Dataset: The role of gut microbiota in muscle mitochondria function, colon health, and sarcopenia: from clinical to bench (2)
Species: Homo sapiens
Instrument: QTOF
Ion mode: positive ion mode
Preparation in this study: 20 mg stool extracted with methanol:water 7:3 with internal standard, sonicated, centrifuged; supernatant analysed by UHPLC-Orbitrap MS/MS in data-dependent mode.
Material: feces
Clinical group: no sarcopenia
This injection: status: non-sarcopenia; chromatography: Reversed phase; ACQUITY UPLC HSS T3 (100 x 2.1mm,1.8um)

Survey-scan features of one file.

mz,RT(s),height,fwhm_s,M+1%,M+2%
468.389,609,2.2e3,7,24,-
429.319,611,1.7e3,6,23,-
424.363,611,1.7e3,7,26,-
618.427,614,2.4e3,3,40,-
280.263,620,2.1e3,3,19,-
638.404,621,3.7e3,3,40,-
643.359,621,1.1e3,3,48,-
300.289,623,1.3e3,4,-,-
618.427,627,2.2e3,3,-,-
550.257,628,3.6e3,3,42,11
606.245,635,1.1e3,3,-,-
658.509,637,1.6e3,9,34,-
618.427,639,2.7e3,4,53,14
614.483,639,2.6e3,9,35,-
326.305,640,2.7e3,3,21,-
570.457,641,4.2e3,8,-,-
526.431,643,5.1e3,9,23,-
560.368,643,1.4e3,12,28,-
531.386,643,1.2e3,9,-,-
538.386,644,9.2e3,11,-,-
482.405,644,5.6e3,8,22,-
443.334,645,3.3e3,8,-,-
487.360,645,2.0e3,9,-,-
539.389,645,1.9e3,12,-,-
438.379,646,4.5e3,9,25,-
399.308,646,1.6e3,9,32,-
394.353,646,2.6e3,9,24,-
367.284,647,2.6e3,3,19,-
389.265,647,1.3e3,3,-,-
594.282,650,1.2e3,3,60,-
256.263,650,2.1e3,3,16,-
551.264,651,1.6e3,3,34,-
600.417,653,1.9e4,3,29,6
599.408,653,2.1e3,3,-,-
531.273,657,1.2e3,3,37,-
654.331,660,2.3e3,2,29,-
600.417,662,6.9e3,3,31,7
282.279,663,1.1e4,4,14,-
548.241,663,1.6e3,3,-,-
628.498,667,1.2e3,10,38,-
584.473,668,1.6e3,10,30,-
181.123,669,1.1e3,3,-,-
540.446,669,2.0e3,11,34,-
496.420,671,2.3e3,11,28,-
452.394,672,2.2e3,10,-,-
536.277,674,1.9e3,3,43,-
600.416,676,2.3e3,6,-,-
457.349,677,1.6e3,10,-,-
408.368,678,1.3e3,11,-,-
447.346,681,1.6e3,7,34,-
622.409,682,1.5e3,3,44,-
185.115,686,1.2e3,19,-,-
593.275,688,1.3e4,3,26,4
592.267,688,3.7e3,4,-,-
227.125,688,1.7e3,19,-,-
427.357,692,6.7e3,3,24,-
485.360,692,3.9e3,3,24,10
445.367,692,1.8e3,4,31,-
425.305,692,1.2e3,6,-,-
447.286,692,1.2e3,5,29,-
338.342,694,1.1e4,5,18,-
227.125,697,1.3e3,5,-,-
593.274,709,1.7e3,3,31,-
529.889,722,1.2e3,4,41,-
227.126,724,4.0e3,4,11,-
185.115,724,2.5e3,4,-,-
80.948,724,1.3e3,2,-,-
107.967,724,2.0e3,2,-,-
104.108,725,8.4e3,3,6,-
268.999,726,2.5e4,2,4,-
104.993,726,1.6e4,3,-,-
186.995,726,8.1e3,3,-,-
433.004,726,5.8e3,2,-,-
351.002,726,5.7e3,2,-,-
515.007,726,4.3e3,2,-,-
284.972,726,6.2e3,2,-,-
265.112,726,1.8e3,2,-,-
122.072,727,1.1e3,2,-,-
262.981,727,5.3e3,2,-,-
344.984,727,3.0e3,2,-,-
247.004,727,1.7e3,2,-,-
420.970,728,2.6e3,3,-,-
322.990,728,2.3e3,2,-,-
180.978,728,6.7e3,15,-,-
124.024,728,3.3e3,2,-,-
338.968,729,8.8e3,10,7,-
240.987,729,4.3e3,3,20,15
398.976,729,1.7e3,2,20,-
98.976,729,3.9e4,9,1,-
496.956,729,3.5e3,5,12,-
315.007,729,1.2e3,5,-,-
276.933,729,1.2e3,6,-,-
572.942,730,5.3e3,3,14,8
157.018,730,2.8e3,11,-,-
260.957,730,1.4e3,5,-,-
730.930,730,1.3e3,3,-,-
256.965,730,6.0e4,4,4,1
414.954,730,1.6e4,3,8,3
140.002,730,1.1e4,9,3,-
297.991,730,2.4e3,5,-,-
